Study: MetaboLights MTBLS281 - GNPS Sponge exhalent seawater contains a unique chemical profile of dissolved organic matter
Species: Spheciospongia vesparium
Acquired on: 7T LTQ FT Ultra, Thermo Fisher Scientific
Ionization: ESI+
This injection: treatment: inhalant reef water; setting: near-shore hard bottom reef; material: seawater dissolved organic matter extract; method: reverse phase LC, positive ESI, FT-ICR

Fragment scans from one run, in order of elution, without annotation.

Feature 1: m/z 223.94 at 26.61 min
x = np.array([150.0455,164.0319,164.9203,177.0793,178.0166,179.1989,180.2226,181.0611,182.8617,195.1195,196.2536,205.1153,206.0511,207.1133])
ab = np.array([17,10,16,16,21,16,19,11,73,15,16,91,100,24])

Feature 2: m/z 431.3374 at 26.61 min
x = np.array([363.0652,371.3956,372.1887,373.1609,374.2614,385.3628,387.0211,388.1477,394.9444,403.1039,413.2706,414.1958])
ab = np.array([4,4,4,5,5,3,12,6,6,6,100,11])

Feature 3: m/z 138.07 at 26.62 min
x = np.array([72.0027,82.0682,94.9436,95.9015,110.0792,111.0820,120.0988,121.0477,123.0020])
ab = np.array([5,8,19,100,29,9,31,16,4])

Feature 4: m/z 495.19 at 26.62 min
x = np.array([407.4308,413.0557,434.9139,437.0640,449.1542,450.2547,451.2465,452.4437,459.3036,463.2994,467.2962,476.1668,477.1595,478.1583])
ab = np.array([12,15,19,21,22,24,68,14,24,19,13,14,100,25])

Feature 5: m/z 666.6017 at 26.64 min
x = np.array([307.0900,353.2211,372.9448,394.3270,463.1988,490.4628,503.2460,540.9338,550.3632,602.6497,625.2566,648.1582,648.7550,649.2679])
ab = np.array([17,19,17,17,19,16,19,29,18,27,42,100,26,60])

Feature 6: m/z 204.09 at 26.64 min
x = np.array([83.9611,125.9194,137.9534,143.9838,148.0379,157.8822,161.0859,161.9847,162.9947,167.9042,176.1367,186.0188,187.1601,189.1547])
ab = np.array([4,56,10,5,5,3,5,14,4,30,5,100,11,12])

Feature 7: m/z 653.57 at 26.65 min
x = np.array([334.0415,361.1736,371.2700,383.3201,411.1520,491.1937,525.2710,608.4310,609.1942,610.2173,617.1075,634.6768,635.3173,636.0815])
ab = np.array([25,26,25,26,27,34,24,30,26,27,48,34,100,74])

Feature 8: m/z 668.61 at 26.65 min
x = np.array([302.0599,401.2598,473.3538,509.4026,551.9762,622.1949,625.2416,626.0580,628.0079,632.3261,650.0704,650.6280,651.3785,654.6428])
ab = np.array([27,43,28,28,24,55,73,24,23,23,85,100,98,32])

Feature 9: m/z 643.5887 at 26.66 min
x = np.array([331.1461,390.2867,526.9319,531.9415,550.4507,562.1445,564.2426,566.6788,597.2260,599.2532,607.1849,615.4078,625.2938,626.1736])
ab = np.array([12,10,15,9,11,11,15,11,27,16,13,11,100,51])

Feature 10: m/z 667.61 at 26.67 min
x = np.array([337.3028,401.1045,508.1680,525.0753,562.4020,563.2991,606.2793,621.0640,623.2449,624.2431,631.1502,649.0359,649.7433,650.2952])
ab = np.array([29,28,22,31,28,39,36,52,42,55,24,100,51,49])

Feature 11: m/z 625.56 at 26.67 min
x = np.array([369.2393,373.3330,390.1263,391.1521,414.1170,527.2712,551.6302,579.2347,581.2225,582.3424,589.2192,597.2576,607.0328,607.9401])
ab = np.array([21,100,17,38,21,15,34,13,16,29,35,14,68,12])

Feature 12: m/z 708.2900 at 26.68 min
x = np.array([322.1855,354.2827,453.4093,507.2781,619.4044,644.3531,648.3806,662.5581,664.4781,665.0464,689.3971,690.1788,690.8638,691.4195])
ab = np.array([23,23,16,32,22,17,21,16,16,24,31,100,16,15])

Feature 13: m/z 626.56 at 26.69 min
x = np.array([373.2070,374.1645,390.1307,391.9741,552.6113,567.2362,570.0200,580.9794,582.3795,590.2215,594.3309,608.1508,608.7550,609.3252])
ab = np.array([62,55,24,26,57,46,35,28,45,25,29,100,29,88])

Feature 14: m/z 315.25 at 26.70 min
x = np.array([185.0268,241.0744,255.1132,256.1772,259.0126,269.1069,270.0694,271.0334,272.0637,273.1761,279.1366,287.1226,297.0471,298.0973])
ab = np.array([23,100,8,4,19,6,4,6,3,3,3,7,34,7])

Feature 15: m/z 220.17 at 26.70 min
x = np.array([160.0577,161.0048,162.1501,164.1648,174.0662,174.9011,176.1263,177.0049,178.0905,178.9776,192.1793,202.0651,203.0955,204.1217])
ab = np.array([10,9,8,8,11,8,18,15,35,13,32,100,73,39])

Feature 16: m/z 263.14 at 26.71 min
x = np.array([190.1993,201.9976,203.1627,204.0059,217.0218,218.0936,219.0956,220.0235,221.0606,233.0547,235.0956,244.1806,245.0479,246.0547])
ab = np.array([9,10,10,13,12,13,12,13,14,10,28,28,100,28])

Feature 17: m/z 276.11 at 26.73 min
x = np.array([185.9599,190.0680,205.1606,217.1949,218.0534,230.0461,231.1503,231.9684,234.0936,246.0303,248.1375,257.1661,258.1052,259.0370])
ab = np.array([11,12,10,10,10,29,12,21,25,10,24,16,100,22])

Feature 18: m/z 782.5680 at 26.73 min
x = np.array([391.0233,410.2772,448.1023,462.3105,519.5504,636.6977,682.5911,702.0660,703.4044,718.4221,738.2915,738.8424,754.6927,764.1686])
ab = np.array([56,67,49,51,38,31,32,39,36,40,81,40,42,100])

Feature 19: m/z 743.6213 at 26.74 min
x = np.array([248.2106,330.2534,423.4922,437.2639,439.1405,447.2114,530.7899,569.2087,655.2551,664.1738,701.2308,708.3911,726.2686,726.9969])
ab = np.array([16,13,13,14,22,15,20,18,15,34,29,26,100,65])

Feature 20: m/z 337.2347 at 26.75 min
x = np.array([263.1518,273.0681,275.0237,276.9785,278.2273,291.1299,292.1453,293.0281,294.0314,295.1318,301.0601,309.1886,319.1228,320.1771])
ab = np.array([7,8,12,12,10,12,9,16,10,18,14,20,100,34])

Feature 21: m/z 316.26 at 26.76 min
x = np.array([185.0694,186.0174,241.0903,242.0700,259.0598,259.9810,298.1982])
ab = np.array([12,13,32,100,4,12,5])

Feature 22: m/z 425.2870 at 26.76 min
x = np.array([354.1927,357.2254,363.2017,365.1124,366.2621,367.1565,378.7903,380.2149,381.2097,382.2455,397.2908,398.1469,407.1059,408.2512])
ab = np.array([7,8,7,8,7,11,13,11,25,14,10,7,100,37])

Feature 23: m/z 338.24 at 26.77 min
x = np.array([279.2303,281.1646,292.2304,293.1653,294.1971,295.1073,296.1440,306.1774,309.2470,310.1605,311.1628,320.1142,321.0906,324.3633])
ab = np.array([15,9,12,13,16,10,15,9,8,21,12,100,33,18])

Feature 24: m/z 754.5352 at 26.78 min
x = np.array([282.2848,352.1237,478.3902,571.5664,594.1536,634.5788,695.3986,709.0976,711.3932,736.0845,737.3597])
ab = np.array([3,5,5,19,5,4,100,4,4,5,5])

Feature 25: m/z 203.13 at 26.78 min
x = np.array([143.1577,160.0298,162.0925,163.1333,175.0905,175.9864,185.0399,185.9977,188.0677])
ab = np.array([3,7,6,5,19,4,100,10,7])

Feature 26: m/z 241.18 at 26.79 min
x = np.array([181.0877,184.9760,195.0557,199.0367,203.0395,213.1223,223.0670,224.1737])
ab = np.array([4,100,5,5,3,5,17,3])

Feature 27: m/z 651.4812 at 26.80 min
x = np.array([337.2689,525.3156,531.0582,583.4120,587.2793,593.4714,605.1759,606.1200,607.0858,615.0782,623.4405,633.2591,634.3293,642.5394])
ab = np.array([100,6,6,10,6,7,8,6,6,13,11,43,15,14])

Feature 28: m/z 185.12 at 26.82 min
x = np.array([80.9150,120.9820,131.0001,138.9628,148.9586,157.0130,166.9700])
ab = np.array([5,44,6,100,22,10,21])

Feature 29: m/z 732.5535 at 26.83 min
x = np.array([247.0691,401.3148,429.0098,460.4001,476.3579,496.2980,499.3005,572.4796,685.9901,688.0995,689.1246,690.4705,704.6267,714.3790])
ab = np.array([12,19,10,12,44,15,14,11,11,17,12,13,12,100])

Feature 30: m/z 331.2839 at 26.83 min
x = np.array([258.0684,271.0689,272.1727,273.0213,286.0613,286.9857,288.2279,289.0603,291.1155,304.2164,305.0782,314.1570,315.1237,316.2159])
ab = np.array([6,9,15,8,16,13,21,14,8,14,12,100,58,12])

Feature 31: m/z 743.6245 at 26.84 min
x = np.array([335.1919,393.2095,415.1561,417.0501,429.2112,458.0503,462.6790,682.5385,697.8585,699.2078,700.4957,707.2769,725.4503,726.3776])
ab = np.array([24,24,17,18,24,28,14,22,25,39,21,20,100,47])

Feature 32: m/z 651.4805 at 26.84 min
x = np.array([221.0711,331.0912,337.2779,338.2347,462.0014,498.3411,525.3870,553.5283,565.2991,608.2230,610.2859,616.2483,634.3157,635.1870])
ab = np.array([12,11,10,18,11,9,13,10,13,18,9,21,100,36])

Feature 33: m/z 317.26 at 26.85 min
x = np.array([184.9124,186.0467,187.0040,241.0915,242.0931,243.0610,257.2850,258.2544,261.0214,271.1350,273.0964,289.0734,299.0984,300.0083])
ab = np.array([6,12,10,14,40,100,5,6,12,8,6,10,44,7])

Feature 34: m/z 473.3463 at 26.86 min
x = np.array([375.1541,405.2600,411.1821,413.3186,415.2048,429.1402,430.0656,431.2201,437.2056,443.1195,445.2302,453.8032,455.1457,456.1508])
ab = np.array([5,4,4,97,4,6,6,100,8,7,5,4,33,18])

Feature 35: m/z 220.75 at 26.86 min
x = np.array([150.1243,160.0261,162.1066,164.0647,175.0258,176.0534,176.9753,178.1378,179.1209,192.1631,193.0078,202.0115,203.1049,204.0553])
ab = np.array([14,16,15,14,14,18,25,43,22,26,24,78,100,48])

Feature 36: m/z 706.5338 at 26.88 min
x = np.array([357.8892,400.3942,412.4140,431.9910,516.2544,574.4343,603.2361,624.1805,644.2638,660.2361,662.7376,670.0639,688.2283,689.2232])
ab = np.array([11,9,12,11,9,9,12,9,11,9,12,21,100,17])

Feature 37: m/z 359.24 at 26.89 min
x = np.array([285.9816,299.1277,301.2598,313.0753,314.1730,315.0680,316.1714,317.2292,323.1570,327.0944,331.0942,340.2304,341.0965,342.1959])
ab = np.array([8,15,10,24,16,19,15,10,11,12,14,7,100,42])

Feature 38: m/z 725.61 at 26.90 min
x = np.array([391.3008,410.9033,431.2301,437.3590,449.1255,597.5079,609.4608,623.1986,624.1904,682.0919,683.1336,689.1075,707.0703,708.3817])
ab = np.array([14,15,23,18,17,14,14,14,19,16,33,14,100,17])

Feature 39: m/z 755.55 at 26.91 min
x = np.array([431.2020,565.0673,572.3426,573.1218,595.3506,619.8498,657.0208,695.1741,696.3151,711.4078,712.0803,736.7553,737.3237,738.5640])
ab = np.array([5,5,19,5,6,5,5,25,100,5,8,15,27,5])

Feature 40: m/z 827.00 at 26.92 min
x = np.array([263.1590,386.6641,449.2266,482.4815,503.9332,518.8340,578.4680,581.2316,698.5411,780.8942,783.0037,788.7333,808.1516,808.7343])
ab = np.array([96,63,50,47,53,48,57,67,62,58,69,88,100,96])

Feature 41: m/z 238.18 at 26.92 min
x = np.array([133.9860,166.1171,168.1058,176.1416,178.1464,192.1894,193.0104,194.0555,194.9997,196.0940,210.2144,211.1304,220.0859,221.1483])
ab = np.array([5,8,7,6,27,12,5,6,5,14,17,9,100,13])

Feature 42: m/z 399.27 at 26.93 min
x = np.array([287.1158,326.1532,328.1259,337.1481,339.3091,353.2186,355.1582,356.3741,358.1702,363.0338,371.1724,380.3479,381.1430,382.1653])
ab = np.array([10,10,8,8,8,14,31,10,8,17,16,10,100,30])

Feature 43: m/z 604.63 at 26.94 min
x = np.array([298.9803,368.1563,397.1932,473.1153,515.2904,558.1614,559.3017,560.3073,561.2255,568.3986,569.1893,569.9640,586.2120,587.2809])
ab = np.array([13,15,13,13,13,15,14,35,33,13,16,13,100,51])

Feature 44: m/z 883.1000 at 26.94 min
x = np.array([376.9240,409.3486,492.8100,497.3477,504.3406,522.0691,563.3076,648.2784,682.3074,754.6896,838.9024,846.5397,864.4028,865.1229])
ab = np.array([34,28,36,38,41,61,30,24,25,33,47,48,100,66])

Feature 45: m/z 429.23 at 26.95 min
x = np.array([301.0454,367.2280,369.3178,370.0065,371.1365,384.2770,385.2029,387.1485,392.9617,397.0896,401.3742,410.3703,411.1259,412.1015])
ab = np.array([9,11,13,7,9,7,28,13,16,9,14,14,100,25])

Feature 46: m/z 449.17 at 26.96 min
x = np.array([359.1795,388.2231,389.2206,390.1899,403.0860,404.3678,405.1289,408.2292,413.1146,417.2198,421.1177,430.3279,431.1294,432.2134])
ab = np.array([7,9,11,10,15,9,15,14,17,7,12,59,100,20])

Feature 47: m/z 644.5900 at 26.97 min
x = np.array([313.9037,375.1436,397.2721,416.4419,451.3584,461.2715,507.3779,584.5693,600.3580,601.2031,603.0648,626.0762,626.7219,627.3312])
ab = np.array([24,13,19,13,19,14,13,14,18,22,16,58,73,100])

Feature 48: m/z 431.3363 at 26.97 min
x = np.array([357.1581,369.1591,371.1519,373.0560,385.0948,386.2248,387.1434,388.1177,389.2878,394.8752,403.3211,404.3797,413.2152,414.1104])
ab = np.array([4,8,11,6,12,4,18,11,5,3,5,3,100,16])

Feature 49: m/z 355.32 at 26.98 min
x = np.array([295.1649,296.1761,309.2448,310.1780,311.1848,312.1489,313.1840,314.1392,327.2393,328.1267,331.1472,332.0583,337.0717,338.1190])
ab = np.array([6,12,7,7,16,8,63,100,8,8,17,31,38,22])

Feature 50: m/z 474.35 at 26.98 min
x = np.array([318.3423,410.3612,413.2223,414.2441,415.1591,416.0458,430.1244,431.1583,432.2041,438.2118,447.2011,455.3014,456.1837,457.2196])
ab = np.array([11,10,100,75,11,14,18,83,48,13,13,16,100,49])

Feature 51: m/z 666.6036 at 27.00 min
x = np.array([372.2506,520.3879,563.2613,565.4263,602.4443,604.8918,607.3432,622.4722,623.5003,625.4457,638.6701,643.0754,648.2776,649.0629])
ab = np.array([17,18,17,17,33,18,18,35,30,29,17,22,100,59])

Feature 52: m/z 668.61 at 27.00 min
x = np.array([275.2466,504.7052,544.1818,548.9572,587.1145,607.4009,610.1923,621.9746,624.2941,625.2891,631.7242,649.9680,650.5004,651.1781])
ab = np.array([17,17,22,21,19,32,30,19,33,28,18,100,18,75])

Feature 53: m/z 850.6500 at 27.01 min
x = np.array([356.1312,488.3315,504.2923,538.0228,556.2200,662.0192,692.6782,749.0041,764.0659,800.1177,806.3992,813.9185,822.2161,832.0881])
ab = np.array([25,29,28,54,30,26,26,27,54,28,100,53,26,26])

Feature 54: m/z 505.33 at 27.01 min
x = np.array([433.2408,434.3263,443.1812,445.2360,447.2453,459.1265,460.2259,461.1133,469.2930,473.0600,477.2751,478.4377,487.1641,488.3053])
ab = np.array([16,19,9,16,14,12,15,33,17,13,16,18,100,27])

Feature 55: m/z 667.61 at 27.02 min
x = np.array([316.9966,356.0202,396.1735,443.1705,481.4293,507.2372,521.2260,582.2854,584.6801,605.5591,623.4745,624.2823,649.2178,650.2844])
ab = np.array([18,18,20,20,19,19,18,18,31,17,31,20,100,95])

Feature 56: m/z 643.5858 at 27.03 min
x = np.array([239.0161,437.2407,461.4995,538.8644,563.3190,571.3367,596.9213,599.0495,599.5522,607.1994,607.8165,624.7467,625.3063,626.1358])
ab = np.array([16,17,22,17,13,25,22,31,14,21,24,18,100,37])

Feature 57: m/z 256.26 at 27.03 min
x = np.array([88.0330,102.1092,116.0341,129.9984,197.0281,198.0449,198.9739,210.1311,214.1441,215.1609,228.0340,238.1605,239.1731,241.1772])
ab = np.array([30,39,21,17,17,20,18,21,35,17,26,100,52,19])

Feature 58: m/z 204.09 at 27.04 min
x = np.array([125.8916,134.0714,137.9411,144.0340,148.0373,159.9657,161.1141,162.1172,163.1383,167.9124,176.0980,185.9492,187.1151,189.0109])
ab = np.array([56,5,13,5,6,9,10,12,8,33,18,100,14,9])

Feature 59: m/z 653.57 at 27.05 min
x = np.array([383.4432,476.0140,489.5517,493.1545,508.4542,565.3029,593.2327,596.0719,606.9468,609.0925,610.4320,625.3074,635.3417,636.3166])
ab = np.array([32,21,22,29,22,20,29,38,29,61,23,27,100,26])

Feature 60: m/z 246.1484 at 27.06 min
x = np.array([186.1299,187.1140,190.1647,200.1977,200.9989,203.0536,204.1037,205.0100,213.9633,215.0143,217.1330,218.0823,228.0748,228.9801])
ab = np.array([10,22,11,16,12,15,22,12,11,30,16,33,100,29])

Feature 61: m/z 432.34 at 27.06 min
x = np.array([287.1434,372.1707,373.2191,374.1534,386.0501,388.1646,389.2526,391.2360,396.0417,404.2130,405.1338,408.9818,414.2215,415.1266])
ab = np.array([8,14,11,7,11,18,10,45,8,10,15,14,100,50])

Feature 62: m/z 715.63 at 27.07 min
x = np.array([333.2974,357.2162,489.3730,508.9885,551.3090,554.6962,587.4139,627.3008,657.5242,672.3026,679.3970,687.3535,697.1797,698.4053])
ab = np.array([22,33,20,14,21,30,14,14,24,15,21,15,100,19])

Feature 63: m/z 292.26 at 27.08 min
x = np.array([219.1245,232.0570,233.2344,234.1660,246.1345,247.1576,248.1184,249.2277,250.1298,251.0051,264.0680,265.2392,274.0698,275.0923])
ab = np.array([100,7,8,5,13,6,10,4,5,4,7,5,55,20])

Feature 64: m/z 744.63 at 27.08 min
x = np.array([362.1631,394.2719,409.3705,410.1426,448.2211,563.2365,563.7527,585.4993,603.5999,646.5783,697.9337,700.1461,726.1268,727.3342])
ab = np.array([37,20,19,18,20,19,18,21,23,25,28,43,100,69])

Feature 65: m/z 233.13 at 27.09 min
x = np.array([161.1058,173.1245,175.0321,177.1416,188.0440,189.1558,190.0830,191.0517,192.1180,203.0789,205.0696,215.0770,215.8881,218.1017])
ab = np.array([8,8,7,8,8,19,14,26,17,13,43,100,29,7])

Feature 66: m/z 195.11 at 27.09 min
x = np.array([126.1252,134.9710,136.0912,137.0456,149.0490,150.0739,151.0662,152.0404,153.1153,153.9843,167.1638,177.0215,178.0012,195.1067])
ab = np.array([5,6,9,9,8,7,7,8,25,11,17,70,25,100])

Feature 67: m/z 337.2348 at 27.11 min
x = np.array([260.1206,277.1023,278.1073,279.0705,291.0408,292.0557,293.0995,294.1351,295.0677,301.1619,309.1594,310.2613,319.1337,320.0944])
ab = np.array([6,7,5,6,17,11,13,8,11,11,10,7,100,28])

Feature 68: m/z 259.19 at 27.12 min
x = np.array([199.1442,200.1496,201.0128,213.1844,214.1385,215.0859,216.1277,217.1766,218.1167,231.0771,241.0898,242.0165,244.0533,259.1872])
ab = np.array([4,6,5,6,7,7,7,9,6,13,100,13,4,29])

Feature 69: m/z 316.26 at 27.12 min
x = np.array([185.0792,185.9704,203.1391,240.9813,242.0667,259.0287,260.0470,270.1105,271.0733,272.0955,274.1801,288.1847,298.1086,298.9604])
ab = np.array([8,12,4,34,100,6,14,5,6,8,4,12,48,9])

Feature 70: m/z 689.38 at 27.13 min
x = np.array([357.3435,417.2179,450.2863,589.7159,621.3329,627.5480,628.2083,630.5885,633.2504,644.9264,645.5404,653.4424,670.5189,671.3422])
ab = np.array([31,33,28,19,32,30,24,41,24,21,50,21,74,100])

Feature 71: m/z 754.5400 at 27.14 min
x = np.array([476.2987,539.1890,571.4056,585.1594,622.4556,695.2712,719.5327,736.3798])
ab = np.array([4,4,19,3,3,100,3,10])

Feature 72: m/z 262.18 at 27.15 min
x = np.array([188.0355,189.1415,202.0185,203.0648,204.1244,215.9987,217.2018,218.1441,219.1301,220.0260,226.1856,234.0504,244.0904,245.0411])
ab = np.array([5,5,12,12,8,17,8,13,13,19,7,16,100,27])

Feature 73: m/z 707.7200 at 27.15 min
x = np.array([375.1216,384.4542,512.3989,561.5703,580.1906,608.1809,647.3843,663.3332,664.4366,671.3354,676.7023,679.1868,689.1569,690.2877])
ab = np.array([34,29,32,38,32,28,44,100,27,61,56,40,74,57])

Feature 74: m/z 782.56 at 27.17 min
x = np.array([341.4210,377.1129,408.4328,457.1131,469.0688,470.2063,623.0231,723.9623,736.0688,738.0370,740.1964,745.8932,746.4312,764.2789])
ab = np.array([38,22,24,28,21,36,26,24,43,26,21,31,36,100])

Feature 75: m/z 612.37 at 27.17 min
x = np.array([307.1964,466.1107,489.2423,530.2126,550.3082,551.3840,558.4333,566.2370,568.2358,576.0544,577.1285,584.1651,594.2639,595.1529])
ab = np.array([24,20,21,19,29,34,20,20,50,51,41,21,63,100])

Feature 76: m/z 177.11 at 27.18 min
x = np.array([94.9983,107.0942,108.9877,117.9540,121.0251,133.8632,134.9843,136.0184,137.0478,148.0395,148.9830,159.0769,160.0295,162.1740])
ab = np.array([8,6,8,12,9,8,45,66,6,12,100,22,44,23])

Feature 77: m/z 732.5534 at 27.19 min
x = np.array([311.0667,344.2251,361.0570,385.3404,388.1792,411.0155,418.1567,476.0648,496.3317,520.2271,535.7137,688.0884,696.5943,714.1904])
ab = np.array([20,16,13,16,18,17,21,14,21,13,17,14,23,100])

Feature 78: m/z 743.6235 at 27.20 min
x = np.array([309.2972,429.1833,430.4848,492.0499,549.4764,616.4059,685.4586,690.4786,697.0616,699.2863,712.0280,716.2527,725.3572,726.2971])
ab = np.array([10,11,9,11,10,14,14,10,15,15,14,13,100,27])

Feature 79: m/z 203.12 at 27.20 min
x = np.array([133.1484,134.0604,145.9349,147.1651,157.0969,159.1005,160.0159,160.9404,161.9862,174.0412,175.0667,184.9859,186.0280,188.0704])
ab = np.array([8,6,11,14,9,10,20,39,29,15,100,74,28,32])

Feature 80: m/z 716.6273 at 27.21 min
x = np.array([383.3104,407.0555,515.0690,548.1799,556.6952,575.4993,634.6931,655.3340,658.3799,670.2157,672.2378,673.2336,698.1617,699.1713])
ab = np.array([23,30,34,26,27,100,25,31,93,29,33,46,90,93])

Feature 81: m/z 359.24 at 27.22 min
x = np.array([287.1287,298.1539,299.1017,300.1169,313.2828,314.1971,315.2026,316.1519,317.1802,323.0669,331.1139,340.1576,341.1552,342.0896])
ab = np.array([9,7,12,11,12,19,15,13,9,11,13,11,100,36])

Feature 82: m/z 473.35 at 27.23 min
x = np.array([327.0480,357.1815,411.2526,413.2799,414.2236,415.0411,427.2234,429.1350,430.3078,431.2418,442.1273,454.3503,455.2208,456.2402])
ab = np.array([6,9,6,94,6,8,6,19,9,100,5,6,47,23])

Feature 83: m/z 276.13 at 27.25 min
x = np.array([192.1774,202.0243,204.1076,216.0406,217.0491,217.9969,230.1131,231.0728,232.1364,234.0825,234.9910,248.1343,258.0803,259.0681])
ab = np.array([8,7,8,17,16,10,23,9,17,13,6,23,100,19])

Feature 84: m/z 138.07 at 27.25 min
x = np.array([59.9479,81.9682,94.9678,95.8790,96.8988,98.1038,109.0900,109.9715,111.0620,120.0762,121.1182,123.0832,124.0451])
ab = np.array([6,7,11,65,100,6,4,50,28,10,37,3,11])

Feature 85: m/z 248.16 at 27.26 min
x = np.array([188.0697,189.0410,190.1821,192.0896,202.0319,203.0620,204.1492,204.9902,206.0544,207.0799,218.9667,220.0941,230.0865,231.0671])
ab = np.array([12,11,9,10,17,8,11,7,15,8,6,24,100,23])

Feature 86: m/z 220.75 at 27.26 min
x = np.array([161.0098,162.0460,162.9904,163.9798,175.2202,176.0616,177.1160,178.0345,179.0447,192.0296,192.9748,202.0334,203.0605,204.0706])
ab = np.array([16,17,11,17,14,21,22,20,26,18,15,79,100,38])

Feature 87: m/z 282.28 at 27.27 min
x = np.array([135.1175,148.9931,163.1310,177.1747,222.1146,236.1347,238.1335,239.1150,240.1552,247.2267,254.1610,255.1568,264.1193,265.1731])
ab = np.array([7,7,9,7,6,14,9,6,8,71,8,7,47,100])

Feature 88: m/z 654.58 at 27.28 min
x = np.array([346.8369,401.1680,525.8850,573.1082,583.1641,594.2841,596.5215,608.2970,609.0576,610.2399,611.2057,627.1373,636.2660,637.1715])
ab = np.array([28,17,35,27,22,20,28,22,22,28,48,27,100,57])

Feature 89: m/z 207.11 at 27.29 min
x = np.array([147.0501,148.0918,149.1233,150.9857,161.0697,162.0393,163.0269,163.9841,165.0921,165.8808,176.9656,179.1391,189.0670,190.1638])
ab = np.array([10,13,9,14,15,11,21,15,48,51,9,26,100,35])

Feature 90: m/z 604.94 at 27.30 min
x = np.array([327.1894,355.1085,398.1660,488.7118,494.1505,545.3408,559.2283,560.0831,560.9405,569.4545,575.1722,577.3941,586.1531,587.3040])
ab = np.array([15,21,16,20,15,29,14,19,45,14,14,14,90,100])

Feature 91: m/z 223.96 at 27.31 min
x = np.array([163.0228,164.1252,164.9986,168.1675,177.0392,178.1029,179.0516,182.1182,182.8927,194.9466,196.1081,205.0773,205.9871,207.0568])
ab = np.array([14,25,25,13,13,17,17,21,57,14,19,74,100,20])
